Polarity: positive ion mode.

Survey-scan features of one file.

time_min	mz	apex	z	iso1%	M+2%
15.95	556.562	5.3e1	-	-	-
15.95	547.490	3.5e1	-	-	-
15.95	509.495	2.9e1	-	-	-
15.95	720.715	2.5e1	-	-	-
15.95	115.966	1.7e1	-	-	-
15.96	512.511	6.8e1	-	-	-
15.96	628.573	6.3e1	-	-	-
15.96	688.679	5.9e1	-	-	-
15.96	678.678	5.9e1	1	45	86
15.96	100.010	2.6e1	-	-	-
15.96	598.629	2.6e1	-	-	-
15.96	705.687	2.5e1	-	-	-
15.96	464.412	2.4e1	-	-	-
15.96	472.484	2.0e1	-	-	-
15.96	444.328	1.5e1	-	-	-
15.96	249.918	1.4e1	-	-	-
15.97	441.315	5.1e1	-	-	-
15.97	523.500	3.6e1	-	-	-
15.97	714.692	2.9e1	-	-	-
15.97	486.497	2.4e1	-	-	-
15.97	103.956	2.3e1	-	-	-
15.97	498.886	2.0e1	-	-	-
15.97	102.081	1.6e1	-	-	-
15.97	498.503	6.3e1	-	-	-
15.97	656.609	5.2e1	-	-	-
15.97	575.526	5.1e1	-	-	-
15.97	507.263	3.0e1	-	-	-
15.97	492.456	3.0e1	-	-	-
15.97	468.454	3.0e1	-	-	-
15.97	454.436	1.8e1	-	-	-
15.97	477.423	1.2e1	-	-	-
15.98	658.625	6.8e1	-	-	-
15.98	607.589	6.8e1	-	-	-
15.98	539.529	5.4e1	-	-	-
15.98	686.657	4.8e1	-	-	-
15.98	631.594	4.7e1	-	-	-
15.98	558.499	4.1e1	-	-	-
15.98	702.684	3.8e1	1	58	-
15.98	669.627	2.7e1	-	-	-
15.98	701.665	2.5e1	-	-	-
15.98	571.479	2.1e1	-	-	-
15.98	327.248	1.3e1	-	-	-
15.99	674.656	6.6e1	-	-	-
15.99	186.983	3.2e1	-	-	-
15.99	470.471	2.8e1	-	-	-
15.99	113.012	2.4e1	-	-	-
15.99	500.520	2.1e1	-	-	-
16.00	589.546	5.7e1	-	-	-
16.00	532.480	5.1e1	1	55	-
16.00	570.591	5.0e1	-	-	-
16.00	525.514	4.2e1	-	-	-
16.00	712.663	3.1e1	-	-	-
16.00	493.460	1.7e1	-	-	-
16.00	186.148	1.6e1	-	-	-
16.01	565.554	6.6e1	-	-	-
16.01	600.551	6.2e1	-	-	-
16.01	698.650	3.6e1	-	-	-
16.01	265.965	3.4e1	-	-	-
16.01	730.720	3.4e1	-	-	-
16.01	521.487	3.3e1	-	-	-
16.01	657.616	2.7e1	-	-	-
16.01	726.696	2.1e1	-	-	-
16.02	678.684	5.9e1	-	-	-
16.02	686.650	5.2e1	-	-	-
16.02	542.556	4.6e1	-	-	-
16.02	430.913	4.2e1	-	-	-
16.02	647.630	3.9e1	-	-	-
16.02	583.601	3.6e1	-	-	-
16.02	612.652	3.6e1	-	-	-
16.02	500.511	2.5e1	-	-	-
16.02	243.881	2.0e1	-	-	-
16.02	754.734	1.5e1	-	-	-
16.02	512.517	6.6e1	-	-	-
16.02	638.656	5.9e1	-	-	-
16.02	586.524	5.2e1	-	-	-
16.02	656.603	5.1e1	-	-	-
16.02	158.963	4.9e1	-	-	-
16.02	598.514	3.0e1	-	-	-
16.03	633.603	6.6e1	-	-	-
16.03	397.290	5.6e1	-	-	-
16.03	649.642	5.2e1	-	-	-
16.03	603.555	4.9e1	-	-	-
16.03	645.607	4.6e1	-	-	-
16.03	480.447	2.9e1	-	-	-
16.03	530.460	2.6e1	-	-	-
16.03	103.959	2.4e1	-	-	-
16.04	603.565	6.0e1	-	-	-
16.04	136.019	2.2e1	-	-	-
16.04	485.491	2.0e1	-	-	-
16.04	758.732	1.9e1	-	-	-
16.04	516.467	1.6e1	-	-	-
16.05	605.580	6.5e1	-	-	-
16.05	496.482	5.7e1	-	-	-
16.05	688.665	5.5e1	-	-	-
16.05	498.494	5.2e1	-	-	-
16.05	569.577	5.2e1	-	-	-
16.05	677.672	3.6e1	-	-	-
16.05	626.558	3.6e1	-	-	-
16.05	679.685	3.6e1	-	-	-
16.05	728.693	2.5e1	-	-	-
16.05	456.838	1.1e1	-	-	-
16.06	664.667	6.3e1	-	-	-
16.06	575.526	4.9e1	-	-	-
16.06	513.522	3.0e1	-	-	-
16.06	570.481	3.0e1	-	-	-
16.06	687.645	2.8e1	-	-	-
16.06	355.280	2.6e1	-	-	-
16.06	711.650	1.0e1	-	-	-
16.07	577.548	6.7e1	-	-	-
16.07	494.466	5.7e1	-	-	-
16.07	586.533	5.6e1	-	-	-
16.07	525.518	4.7e1	-	-	-
16.07	265.960	4.2e1	-	-	-
16.07	663.642	3.7e1	-	-	-
16.07	573.513	3.5e1	-	-	-
16.07	407.326	3.2e1	-	-	-
16.07	654.587	3.1e1	-	-	-
16.07	149.931	1.4e1	-	-	-
16.07	165.990	1.4e1	-	-	-
16.07	663.449	1.1e1	-	-	-
16.08	565.545	6.5e1	-	-	-
16.08	563.533	5.3e1	-	-	-
16.08	430.922	4.1e1	-	-	-
16.08	511.492	3.5e1	-	-	-
16.08	531.465	1.9e1	-	-	-
16.08	138.978	1.3e1	-	-	-
16.08	101.505	9.4e0	-	-	-
16.08	628.580	5.7e1	-	-	-
16.08	659.629	3.2e1	-	-	-
16.08	634.873	1.8e1	-	-	-
16.09	338.346	4.7e1	-	-	-
16.09	529.444	1.2e1	-	-	-
16.10	617.575	5.6e1	-	-	-
16.10	537.510	5.4e1	-	-	-
16.10	680.686	5.3e1	-	-	-
16.10	700.664	4.6e1	-	-	-
16.10	572.516	4.5e1	-	-	-
16.10	670.626	4.4e1	-	-	-
16.10	533.489	3.1e1	-	-	-
16.10	698.660	3.1e1	-	-	-
16.10	726.682	2.3e1	-	-	-
16.10	341.263	1.9e1	-	-	-
16.11	184.984	5.9e1	-	-	-
16.11	600.541	5.9e1	-	-	-
16.11	673.621	2.9e1	-	-	-
16.11	557.577	1.9e1	-	-	-
16.11	147.934	1.9e1	-	-	-
16.11	738.706	1.8e1	-	-	-
16.11	112.112	1.2e1	-	-	-
16.12	623.619	5.1e1	-	-	-
16.12	637.641	5.1e1	-	-	-
16.12	629.577	4.2e1	-	-	-
16.12	482.468	4.2e1	-	-	-
16.12	748.738	1.7e1	-	-	-
16.13	605.574	6.8e1	-	-	-
16.13	609.606	6.3e1	-	-	-
16.13	143.959	5.4e1	-	-	-
16.13	504.454	3.0e1	-	-	-
16.13	701.650	2.4e1	-	-	-
16.13	421.329	1.8e1	-	-	-
16.13	115.964	1.7e1	-	-	-
16.13	102.085	1.6e1	-	-	-
16.13	393.300	1.6e1	-	-	-
16.13	539.534	5.5e1	-	-	-
16.13	555.561	4.6e1	-	-	-
16.13	141.981	4.3e1	-	-	-
16.13	500.507	2.8e1	-	-	-
16.13	468.438	2.4e1	-	-	-
16.13	490.441	2.4e1	-	-	-
16.13	669.612	2.4e1	-	-	-
16.13	110.018	1.0e1	-	-	-
16.14	512.516	6.9e1	-	-	-
16.14	651.647	5.0e1	-	-	-
16.14	601.537	4.8e1	-	-	-
16.14	145.960	2.9e1	-	-	-
16.14	472.483	2.3e1	-	-	-
16.14	436.374	1.8e1	-	-	-
16.15	567.561	6.9e1	-	-	-
16.15	520.485	6.4e1	-	-	-
16.15	514.536	3.5e1	-	-	-
16.15	362.919	3.3e1	-	-	-
16.16	628.584	6.1e1	-	-	-
16.16	704.700	5.2e1	-	-	-
16.16	525.511	5.1e1	-	-	-
16.16	413.270	4.0e1	-	-	-
16.16	689.663	3.6e1	-	-	-
16.16	509.487	3.1e1	-	-	-
16.16	504.445	3.0e1	-	-	-
16.16	699.635	1.8e1	-	-	-
16.16	186.148	1.6e1	-	-	-
16.17	549.508	4.9e1	-	-	-
16.17	649.643	4.6e1	-	-	-
16.17	631.598	4.5e1	-	-	-
16.17	647.616	4.3e1	-	-	-
16.17	677.663	3.9e1	-	-	-
16.17	729.699	2.1e1	-	-	-
16.17	355.277	1.6e1	-	-	-
16.17	136.024	1.6e1	-	-	-
16.18	579.558	6.9e1	-	-	-
16.18	635.618	5.5e1	-	-	-
16.18	523.506	4.1e1	-	-	-
16.18	511.502	2.7e1	-	-	-
16.19	593.570	6.6e1	-	-	-
16.19	496.485	6.1e1	-	-	-
16.19	625.635	3.9e1	-	-	-
16.19	337.329	3.6e1	-	-	-
16.19	102.091	1.2e1	-	-	-
16.19	782.729	1.1e1	-	-	-
16.19	674.660	6.9e1	-	-	-
16.19	572.519	4.6e1	-	-	-
16.19	671.613	2.8e1	-	-	-
16.19	339.341	1.4e1	-	-	-
16.19	304.974	1.1e1	-	-	-
16.20	530.463	3.3e1	-	-	-
16.20	698.652	3.2e1	-	-	-
16.20	695.721	2.1e1	-	-	-
16.20	566.897	2.1e1	-	-	-
16.20	456.453	2.0e1	-	-	-
16.20	491.419	1.8e1	-	-	-
16.20	408.351	9.1e0	-	-	-
16.21	688.653	5.8e1	-	-	-
16.21	591.559	5.7e1	-	-	-
16.21	640.574	3.6e1	-	-	-
16.21	500.517	2.6e1	-	-	-
16.22	534.494	6.5e1	-	-	-
16.22	623.625	5.3e1	-	-	-
16.22	537.521	4.6e1	-	-	-
16.22	651.661	3.9e1	-	-	-
16.22	573.501	3.1e1	-	-	-
16.22	514.531	2.5e1	-	-	-
16.22	186.980	1.7e1	-	-	-
16.23	678.682	6.9e1	-	-	-
16.23	158.964	6.7e1	-	-	-
16.23	672.646	6.4e1	-	-	-
16.23	553.553	6.0e1	-	-	-
16.23	614.558	5.9e1	-	-	-
16.23	647.637	5.3e1	-	-	-
16.23	484.476	4.0e1	-	-	-
16.23	140.992	3.4e1	-	-	-
16.23	518.474	3.3e1	-	-	-
16.23	724.666	1.8e1	-	-	-
16.23	136.022	1.6e1	-	-	-
16.23	543.578	1.2e1	-	-	-
16.24	642.592	6.9e1	-	-	-
16.24	569.580	5.4e1	-	-	-
16.24	583.594	5.2e1	-	-	-
16.24	146.981	4.8e1	-	-	-
16.24	702.666	4.7e1	-	-	-
16.24	558.499	4.0e1	-	-	-
16.24	542.554	3.8e1	-	-	-
16.24	587.537	3.7e1	-	-	-
16.24	675.649	3.6e1	-	-	-
16.24	668.612	3.4e1	-	-	-
16.24	514.521	2.9e1	-	-	-
16.24	495.467	2.7e1	-	-	-
16.24	509.477	2.6e1	-	-	-
16.24	740.699	2.4e1	-	-	-
16.24	457.325	1.8e1	-	-	-
16.24	664.673	6.8e1	-	-	-
16.24	563.529	5.9e1	-	-	-
16.24	546.500	5.9e1	-	-	-
16.24	413.275	4.2e1	-	-	-
16.24	708.718	3.2e1	-	-	-
16.24	483.477	1.8e1	-	-	-
16.24	170.093	1.7e1	-	-	-
16.24	503.415	1.5e1	-	-	-
16.25	482.460	3.5e1	-	-	-
16.25	492.446	3.4e1	-	-	-
16.25	712.678	2.8e1	-	-	-
16.25	407.334	2.8e1	-	-	-
16.25	111.524	1.9e1	-	-	-
16.25	772.779	1.5e1	-	-	-
16.25	217.103	1.0e1	-	-	-
16.26	508.482	6.5e1	-	-	-
16.26	623.619	6.2e1	-	-	-
16.26	637.638	5.5e1	-	-	-
16.26	716.694	4.8e1	-	-	-
16.26	659.614	4.4e1	-	-	-
16.26	532.471	3.9e1	-	-	-
16.26	544.483	3.8e1	-	-	-
16.26	584.607	3.6e1	-	-	-
16.26	703.664	3.1e1	-	-	-
16.26	533.479	2.7e1	-	-	-
16.26	566.881	2.5e1	-	-	-
16.26	112.520	1.5e1	-	-	-
16.27	633.147	6.7e1	-	-	-
16.27	661.648	4.3e1	-	-	-
16.27	184.986	4.3e1	-	-	-
16.27	525.525	4.3e1	-	-	-
16.27	657.602	3.4e1	-	-	-
16.27	635.144	3.1e1	-	-	-
16.27	742.712	2.8e1	-	-	-
16.27	585.506	2.6e1	-	-	-
16.27	507.465	2.0e1	-	-	-
16.27	105.956	2.0e1	-	-	-
16.27	113.016	1.6e1	-	-	-
16.27	605.885	1.2e1	-	-	-
16.28	102.087	2.8e1	-	-	-
16.28	341.260	2.3e1	-	-	-
16.28	170.091	1.7e1	-	-	-
16.28	529.556	1.3e1	-	-	-
16.29	512.518	6.9e1	-	-	-
16.29	714.667	3.3e1	-	-	-
16.29	744.742	2.5e1	-	-	-
16.29	397.290	2.0e1	-	-	-
16.29	401.940	1.7e1	-	-	-
16.29	252.880	1.2e1	-	-	-
16.30	688.664	6.6e1	-	-	-
16.30	553.543	5.3e1	-	-	-
16.30	633.610	5.2e1	-	-	-
16.30	656.607	5.0e1	-	-	-
16.30	598.618	3.9e1	-	-	-
16.30	693.695	3.0e1	-	-	-
16.30	702.864	2.2e1	-	-	-
16.30	145.957	1.8e1	-	-	-
16.30	483.465	1.7e1	-	-	-
16.30	635.619	5.3e1	-	-	-
16.30	338.340	3.9e1	-	-	-
16.30	523.504	3.5e1	-	-	-
16.30	472.487	2.3e1	-	-	-
16.30	355.281	2.0e1	-	-	-
16.31	534.496	6.8e1	-	-	-
16.31	577.547	5.7e1	-	-	-
16.31	670.626	4.2e1	-	-	-
16.31	587.526	4.2e1	-	-	-
16.31	528.549	3.2e1	-	-	-
16.32	659.632	3.9e1	-	-	-
16.32	413.265	3.6e1	-	-	-
16.32	627.563	3.5e1	-	-	-
16.32	687.662	3.4e1	-	-	-
16.32	528.537	3.4e1	-	-	-
16.32	498.899	3.1e1	-	-	-
16.32	599.528	3.0e1	-	-	-
16.32	500.511	2.9e1	-	-	-
16.32	537.900	1.8e1	-	-	-
16.32	583.478	1.6e1	-	-	-
16.32	186.977	1.6e1	-	-	-
16.32	619.437	1.3e1	-	-	-
16.33	674.652	6.4e1	-	-	-
16.33	591.558	6.1e1	-	-	-
16.33	628.578	5.7e1	-	-	-
16.33	547.499	3.2e1	-	-	-
16.34	642.591	5.7e1	-	-	-
16.34	631.592	5.0e1	-	-	-
16.34	575.528	4.8e1	-	-	-
16.34	700.663	4.8e1	-	-	-
16.34	702.686	4.6e1	-	-	-
16.34	484.484	3.9e1	-	-	-
16.34	514.533	3.5e1	-	-	-
16.34	487.355	2.9e1	-	-	-
16.34	103.961	2.7e1	-	-	-
16.34	655.584	2.7e1	-	-	-
16.34	713.652	2.1e1	-	-	-
16.35	644.607	6.7e1	-	-	-
16.35	676.667	6.7e1	1	48	-
16.35	619.589	6.2e1	-	-	-
16.35	583.603	4.3e1	-	-	-
16.35	704.702	4.0e1	-	-	-
16.35	357.257	1.8e1	-	-	-
16.35	690.685	5.2e1	-	-	-
16.35	555.557	4.6e1	-	-	-
16.35	728.715	3.2e1	-	-	-
16.35	671.618	2.7e1	-	-	-
16.35	469.925	2.7e1	-	-	-
16.35	140.996	2.5e1	-	-	-
16.35	495.468	2.0e1	-	-	-
16.35	739.693	1.2e1	-	-	-
16.36	581.578	7.1e1	-	-	-
16.36	645.599	4.8e1	-	-	-
16.36	518.474	4.2e1	-	-	-
16.36	722.728	3.1e1	-	-	-
16.36	383.288	2.7e1	-	-	-
16.36	669.597	2.6e1	-	-	-
16.36	504.458	2.2e1	-	-	-
16.36	112.518	1.2e1	-	-	-
16.37	607.599	6.9e1	-	-	-
16.37	498.495	5.1e1	-	-	-
16.37	647.616	4.9e1	-	-	-
16.37	684.645	4.8e1	-	-	-
16.37	584.594	4.3e1	-	-	-
16.37	492.451	3.3e1	-	-	-
16.37	721.738	1.9e1	-	-	-
16.37	102.072	1.6e1	-	-	-
16.37	477.416	1.3e1	-	-	-
16.38	591.568	6.6e1	-	-	-
16.38	603.553	5.2e1	-	-	-
16.38	688.679	5.2e1	-	-	-
16.38	326.878	2.2e1	-	-	-
16.38	454.437	1.6e1	-	-	-
16.38	723.654	1.4e1	-	-	-
16.39	614.557	6.6e1	-	-	-
16.39	617.573	5.5e1	-	-	-
16.39	572.515	5.2e1	-	-	-
16.39	633.614	4.6e1	-	-	-
16.39	569.578	4.5e1	-	-	-
16.39	573.497	3.4e1	-	-	-
16.39	703.683	2.6e1	-	-	-
16.39	545.478	2.5e1	-	-	-
16.39	731.731	1.9e1	-	-	-
16.39	569.841	1.2e1	-	-	-
